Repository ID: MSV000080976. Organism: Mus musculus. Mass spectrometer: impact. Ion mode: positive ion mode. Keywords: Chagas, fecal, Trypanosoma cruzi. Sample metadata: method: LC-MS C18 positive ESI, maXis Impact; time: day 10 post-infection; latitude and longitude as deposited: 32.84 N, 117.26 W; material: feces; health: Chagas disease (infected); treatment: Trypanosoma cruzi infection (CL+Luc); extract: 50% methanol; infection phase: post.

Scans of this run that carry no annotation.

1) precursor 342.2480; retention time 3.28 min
ProductMz;Abund
86.1023;100
116.0755;56
85.0340;56
136.0795;48
199.1846;45
133.0699;36
105.0750;31
173.1114;24
340.1809;24
120.0847;22
110.0758;21
84.0847;20
70.0707;18
229.1573;17

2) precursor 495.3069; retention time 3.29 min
ProductMz;Abund
466.2721;100
478.2718;44
421.2142;38
155.1225;34
467.2750;33
452.2562;32
225.0947;26
112.1170;23
350.1780;17
129.1433;15
100.0808;15
479.2753;14
253.0889;11
422.2169;11

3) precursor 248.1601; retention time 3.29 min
ProductMz;Abund
225.0946;100
155.1221;60
112.1170;24
107.0542;15
84.0863;15
210.0710;15
226.0981;14
113.0758;13
131.0542;12
120.0616;10
91.0597;9
119.0538;8
182.0761;7
179.0896;7

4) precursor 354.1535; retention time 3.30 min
ProductMz;Abund
152.0750;100
150.0594;95
130.0699;57
163.0915;53
225.0912;45
281.1311;36
293.1314;28
249.1053;24
263.1200;24
207.0800;24
159.0965;23
134.0650;22
120.0857;22
136.0810;21

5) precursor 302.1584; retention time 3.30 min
ProductMz;Abund
159.0960;100
132.0851;30
170.0634;14
130.0697;11
120.0854;11
160.0998;9
231.1248;9
116.0750;7
142.0685;7
84.0865;7
144.0838;6
285.1266;5
70.0711;5
86.1021;4

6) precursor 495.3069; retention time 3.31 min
ProductMz;Abund
466.2727;100
478.2727;47
421.2150;41
155.1225;38
467.2754;34
452.2570;31
225.0947;27
112.1171;25
350.1781;18
479.2758;16
129.1435;16
100.0810;14
253.0895;12
422.2186;12

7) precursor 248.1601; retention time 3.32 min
ProductMz;Abund
225.0948;100
155.1226;58
112.1171;23
210.0713;16
226.0981;15
84.0865;14
113.0759;12
131.0541;11
107.0542;10
120.0616;9
91.0597;9
119.0537;7
182.0763;7
103.0592;6

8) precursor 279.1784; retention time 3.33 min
ProductMz;Abund
86.1023;100
120.0857;63
191.0739;24
87.1047;11
166.0926;10
110.0759;9
69.0773;6
159.0955;5
130.0686;5
146.0633;5
259.1518;4
84.0848;4
167.1118;4
163.0812;4

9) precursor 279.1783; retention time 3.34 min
ProductMz;Abund
86.1021;100
120.0856;61
191.0744;21
107.0540;17
166.0908;13
225.0950;11
87.1050;9
103.0601;9
84.0866;9
131.0541;7
130.0731;6
277.1944;6
132.0877;6
121.0885;5

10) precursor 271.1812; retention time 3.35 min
ProductMz;Abund
107.0541;100
155.1225;66
150.0724;63
191.0739;45
112.1170;40
163.0801;24
165.0956;23
135.0485;20
206.1208;15
84.0864;14
113.0757;12
151.0777;9
148.0557;9
121.0697;7

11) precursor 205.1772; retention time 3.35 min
ProductMz;Abund
205.1737;100
149.1117;10
163.1263;4
190.1495;4
150.1192;3
164.1330;1
189.1422;1
109.0816;1
176.1355;1
162.1186;1
177.1439;1
151.1237;1
130.0725;1
162.0613;1

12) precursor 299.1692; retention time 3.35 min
ProductMz;Abund
120.0854;100
86.1018;19
159.0946;18
110.0761;18
103.0590;14
121.0874;14
158.0971;13
175.1233;12
84.0863;12
186.0999;12
230.1330;8
231.1178;7
116.0758;7
142.1239;7

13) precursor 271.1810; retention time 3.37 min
ProductMz;Abund
107.0540;100
155.1226;48
150.0720;47
112.1171;38
191.0742;37
165.0952;20
84.0865;20
163.0796;19
135.0485;16
206.1209;11
113.0752;10
151.0776;8
121.0686;7
148.0565;7

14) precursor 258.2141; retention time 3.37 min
ProductMz;Abund
240.1994;100
222.1888;33
241.2023;11
95.0914;5
81.0754;4
223.1918;4
70.0716;2

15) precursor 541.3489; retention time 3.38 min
ProductMz;Abund
191.0741;100
377.2575;41
129.1426;21
248.1322;20
241.0422;16
136.0804;13
192.0772;12
112.1173;11
319.2045;11
378.2611;11
223.0313;10
360.2307;9
242.0461;9
362.2468;9

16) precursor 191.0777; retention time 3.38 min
ProductMz;Abund
146.0643;100
128.0532;41
132.0495;15
133.1052;12
129.0569;8
116.0507;7
91.0603;7
105.0731;6
118.0708;6
147.0678;6
149.1099;4
89.0436;3
110.0766;3

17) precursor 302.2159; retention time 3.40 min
ProductMz;Abund
86.1022;100
143.1225;56
132.1069;27
189.1278;14
171.1173;7
110.0755;5
120.0860;5
218.1566;5
87.1052;5
159.0955;5
107.0541;5
166.9837;5
195.0120;4
69.0754;4

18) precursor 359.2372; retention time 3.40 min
ProductMz;Abund
86.1017;100
141.1076;78
212.0959;72
187.1126;65
183.1167;60
166.0909;58
229.1234;35
200.1435;35
120.0850;31
246.1499;29
155.1225;24
132.1073;22
110.0762;22
211.1115;20

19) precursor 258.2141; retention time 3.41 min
ProductMz;Abund
240.1987;100
258.2103;44
222.1885;33
241.2016;11
120.0861;7
223.1911;6
95.0903;5
81.0748;5
110.0763;4
84.0865;3
103.0580;3
70.0683;3
119.0895;3
158.1201;3

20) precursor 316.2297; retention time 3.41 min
ProductMz;Abund
86.1021;100
157.1373;66
109.1063;32
156.0853;21
110.0752;21
84.0875;20
146.0653;18
188.0757;18
120.0855;16
132.1068;14
287.1178;14
158.1203;14
158.0987;13
144.0856;13

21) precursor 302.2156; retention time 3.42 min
ProductMz;Abund
86.1023;100
143.1230;50
132.1069;25
107.0538;21
218.1579;18
171.1186;9
189.1259;9
102.0963;8
206.1226;8
216.1266;7
202.1122;7
110.0765;6
84.0859;6
120.0858;5

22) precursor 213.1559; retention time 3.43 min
ProductMz;Abund
135.1213;100
93.0753;26
107.0906;19
79.0601;17
133.1067;10
91.0594;8
136.1256;6
105.0745;5
105.0496;5
149.1368;4
97.0703;4
81.0761;3
159.1221;3
195.0972;3

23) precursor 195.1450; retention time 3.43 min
ProductMz;Abund
135.1216;100
93.0750;31
91.0599;19
107.0918;19
79.0599;16
135.0480;15
105.0747;14
136.1232;9
107.0541;9
133.1065;8
137.0662;7
77.0444;6
95.0550;5
94.0819;4

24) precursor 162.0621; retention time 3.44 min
ProductMz;Abund
162.0594;100
116.0543;40
144.0485;19
89.0441;17
120.0495;6
94.0709;2
134.0655;2
145.0514;2
117.0568;2
129.0504;1
92.0541;1
105.0513;1

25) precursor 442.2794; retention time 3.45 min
ProductMz;Abund
206.1216;100
205.1376;18
277.1950;17
207.1248;14
276.2105;13
107.0542;12
294.2211;11
425.2463;9
220.1371;8
72.0870;5
149.0643;5
223.1479;5
278.1982;3
426.2490;3

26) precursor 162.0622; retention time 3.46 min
ProductMz;Abund
162.0597;100
116.0543;43
144.0492;23
89.0440;17
120.0499;7
134.0641;3
117.0578;3
145.0531;3
92.0555;3
154.0452;2
129.0502;1
94.0703;1
105.0485;1
77.0459;1

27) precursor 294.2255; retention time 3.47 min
ProductMz;Abund
206.1221;100
181.1018;50
163.0919;31
107.0542;30
207.1259;12
277.1947;10
72.0870;9
223.0333;6
100.0808;6
149.0650;6
134.1011;6
175.1234;5
241.0413;5
110.0785;5

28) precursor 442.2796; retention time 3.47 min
ProductMz;Abund
206.1216;100
205.1375;19
277.1951;16
207.1247;14
107.0542;13
276.2105;12
294.2209;10
425.2459;8
220.1369;7
72.0870;5
149.0641;5
223.1478;4
278.1979;3
426.2498;2

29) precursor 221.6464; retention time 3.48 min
ProductMz;Abund
162.0592;100
107.0541;94
206.1218;21
144.0491;20
134.0648;13
116.0545;9
163.0622;9
148.0445;7
108.0575;5
121.0697;4
105.0493;4
72.0870;3
100.0810;2
145.0525;2

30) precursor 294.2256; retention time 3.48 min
ProductMz;Abund
206.1208;100
181.1022;62
107.0546;41
163.0909;28
277.1947;14
149.0642;13
84.0873;11
207.1258;10
134.0998;9
72.0868;8
130.0690;8
241.0380;8
110.0767;7
86.1007;7

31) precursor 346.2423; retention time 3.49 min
ProductMz;Abund
86.1023;100
187.1489;71
233.1519;27
142.1277;17
215.1432;15
84.0872;12
132.1067;12
74.0659;11
120.0871;10
72.0873;9
110.0769;9
169.1377;9
185.1685;8
130.0683;8

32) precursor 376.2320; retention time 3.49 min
ProductMz;Abund
86.1020;100
120.0854;96
116.0751;49
243.1375;41
136.0803;34
197.1327;30
215.1431;29
233.1680;24
132.1065;21
263.1413;17
187.1115;16
102.0598;11
84.0503;9
121.0890;8

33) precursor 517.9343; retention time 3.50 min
ProductMz;Abund
159.0960;100
289.1426;64
374.1945;38
342.1686;36
221.0950;35
130.0698;32
257.1161;29
195.0810;28
177.1078;26
204.1058;25
392.2060;23
136.0811;22
180.0690;19
317.1365;19

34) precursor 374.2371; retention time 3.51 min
ProductMz;Abund
120.0854;100
86.1020;88
136.0804;51
116.0756;43
197.1322;30
243.1376;25
215.1433;23
132.1070;21
233.1682;19
187.1122;17
263.1434;15
130.0906;10
119.0543;10
84.0872;9

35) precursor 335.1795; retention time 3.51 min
ProductMz;Abund
120.0854;100
86.1018;70
207.0685;60
70.0718;59
175.0441;53
112.0922;48
166.0903;42
147.0497;33
110.0762;24
177.1065;22
162.0594;18
161.1078;18
223.1111;17
147.1218;13

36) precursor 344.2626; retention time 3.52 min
ProductMz;Abund
86.1019;100
185.1696;71
229.1586;36
72.0872;23
245.1900;18
70.0716;14
187.1485;12
183.1527;10
213.1646;8
87.1055;8
132.1069;6
120.0860;6
230.1626;6
186.1743;5

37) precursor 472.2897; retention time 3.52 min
ProductMz;Abund
206.1215;100
236.1318;99
472.2829;88
455.2567;22
137.0643;21
277.1949;20
235.1475;19
307.2057;19
237.1352;17
306.2210;17
207.1244;16
205.1372;15
276.2105;15
294.2206;14

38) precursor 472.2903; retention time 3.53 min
ProductMz;Abund
206.1216;100
236.1319;97
137.0645;24
235.1478;19
277.1948;18
455.2568;18
307.2061;17
205.1378;16
237.1353;16
306.2206;14
207.1251;14
276.2108;13
294.2211;13
324.2310;11

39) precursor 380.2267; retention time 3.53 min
ProductMz;Abund
187.1483;100
86.1022;19
142.1271;19
188.1512;9
101.0760;8
120.0852;7
143.1238;7
166.0910;4
74.0665;4
215.1431;3
126.1331;2
169.1387;2
124.1169;2

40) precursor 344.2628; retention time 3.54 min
ProductMz;Abund
86.1017;100
229.1588;58
185.1691;48
237.1388;23
70.0723;22
72.0871;19
110.0760;17
298.0754;16
166.0669;13
120.0856;12
187.1480;9
220.1112;8
245.1890;8
230.1600;8

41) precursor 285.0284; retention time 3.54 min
ProductMz;Abund
108.0495;100
156.0159;98
92.0548;65
130.0219;10
110.0653;7
120.0602;5
157.0197;5
109.0527;5
158.0116;4
132.0183;3
93.0584;2
65.0452;2

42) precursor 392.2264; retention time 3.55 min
ProductMz;Abund
199.1485;100
98.1018;82
171.1536;43
319.1748;37
86.1023;37
120.0863;34
155.1224;18
166.0900;14
88.0817;11
110.0760;11
200.1499;10
142.1282;7
181.1378;7
99.1039;7

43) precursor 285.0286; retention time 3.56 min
ProductMz;Abund
108.0492;100
156.0157;95
92.0546;67
110.0653;10
130.0214;9
109.0525;5
120.0602;4
157.0180;4
93.0578;3
80.0550;3
158.0125;3
152.0207;3
65.0450;2
132.0181;2

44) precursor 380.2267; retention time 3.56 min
ProductMz;Abund
187.1482;100
86.1019;32
142.1275;22
166.0910;20
120.0852;20
267.1367;9
101.0757;8
188.1505;7
143.1227;6
74.0662;6
215.1427;6
110.0754;5
290.2083;5
136.0798;3

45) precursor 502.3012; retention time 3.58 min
ProductMz;Abund
236.1314;100
307.2051;19
137.0641;18
235.1475;16
237.1348;16
306.2203;14
324.2309;14
485.2665;9
250.1478;8
253.1579;7
72.0873;4
179.0749;4
308.2084;3
486.2692;3

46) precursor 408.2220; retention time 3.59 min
ProductMz;Abund
86.1024;100
166.0900;82
120.0857;77
277.1212;73
231.1167;51
215.1431;48
110.0756;25
102.0612;22
333.1533;21
243.1372;19
84.0506;16
84.0860;14
132.0873;12
159.0929;12

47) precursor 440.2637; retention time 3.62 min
ProductMz;Abund
147.0487;100
206.1218;99
204.1057;50
294.2210;40
277.1943;36
207.1247;14
148.0527;12
220.1379;11
274.1949;10
203.1219;10
205.1367;9
107.0538;9
276.2107;9
119.0539;9

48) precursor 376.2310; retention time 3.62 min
ProductMz;Abund
120.0857;100
86.1017;47
116.0759;42
263.1414;19
233.1686;18
188.0753;13
147.1186;10
215.1443;9
205.0995;9
187.1494;9
142.1281;7
110.0754;7
70.0720;7
129.1079;7

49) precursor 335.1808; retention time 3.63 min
ProductMz;Abund
176.1117;100
120.0858;98
136.0671;55
158.1002;41
86.1027;40
84.0876;24
204.1293;23
159.0998;22
70.0711;21
148.0679;19
177.1100;17
175.1230;17
119.0807;16
143.1222;16

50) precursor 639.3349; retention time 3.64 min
ProductMz;Abund
263.1428;100
313.1792;55
295.1685;53
323.1636;42
331.1892;40
116.0753;32
265.1574;32
293.1537;29
279.1377;26
341.1740;26
120.0856;26
218.1068;23
236.1163;22
470.2314;20

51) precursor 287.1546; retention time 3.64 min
ProductMz;Abund
215.1294;100
108.0498;26
92.0549;22
156.0151;19
285.1623;8
158.0661;7
137.1116;6
216.1331;6
120.0853;6
159.0932;6
107.0551;6
105.0747;6
135.0844;5
110.0768;4

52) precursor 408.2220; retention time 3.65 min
ProductMz;Abund
215.1435;100
120.0858;96
86.1023;95
166.0907;69
277.1201;43
231.1169;37
102.0602;31
197.1334;24
136.0816;17
243.1381;17
84.0500;16
110.0769;16
143.1220;11
249.1240;11

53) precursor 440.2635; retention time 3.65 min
ProductMz;Abund
147.0488;100
204.1059;62
292.2059;35
206.1216;32
323.0951;19
275.1790;17
201.0596;13
294.2213;9
438.2418;8
148.0520;8
205.1091;8
277.1957;8
119.0538;7
215.1430;7

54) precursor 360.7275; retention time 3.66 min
ProductMz;Abund
120.0857;100
289.1662;89
110.0765;32
149.0629;21
187.1114;21
147.1178;21
86.1014;19
130.0929;11
136.0793;11
215.1077;10
137.0617;9
290.1678;9
84.0855;8
229.1588;8

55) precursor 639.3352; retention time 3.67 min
ProductMz;Abund
263.1427;100
313.1795;66
295.1686;56
331.1899;48
323.1639;45
116.0756;37
265.1581;36
341.1742;35
293.1529;33
218.1062;32
279.1382;29
236.1170;29
120.0855;26
359.1848;23

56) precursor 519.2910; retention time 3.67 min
ProductMz;Abund
211.1483;100
120.0857;61
263.1429;59
116.0755;55
239.1429;51
229.1585;42
257.1535;25
212.1504;15
86.1016;12
206.1219;10
264.1454;10
183.1541;10
386.2109;7
240.1461;6

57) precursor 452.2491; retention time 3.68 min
ProductMz;Abund
146.0860;100
100.0808;31
259.1692;18
86.1023;12
156.0713;9
120.0854;9
147.0885;8
229.1587;7
213.1639;6
110.0757;4
206.1216;4
241.1585;4
239.1794;4
377.1814;4

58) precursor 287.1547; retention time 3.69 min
ProductMz;Abund
215.1294;100
216.1329;8
285.1655;5
158.0640;4
108.0491;4
157.0884;3
130.0700;3
239.1556;3
243.1533;2
143.0913;2

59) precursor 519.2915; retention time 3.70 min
ProductMz;Abund
211.1482;100
120.0856;60
116.0755;60
263.1423;59
239.1429;51
229.1587;37
257.1532;22
86.1020;16
212.1515;14
206.1219;12
264.1463;12
183.1532;9
240.1458;9
386.2089;8

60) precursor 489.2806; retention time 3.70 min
ProductMz;Abund
199.1480;100
227.1435;38
120.0857;36
116.0756;29
145.0654;29
263.1429;24
171.1538;18
98.1018;14
200.1522;12
86.1019;10
231.1380;8
228.1448;6
229.1576;5
264.1473;5
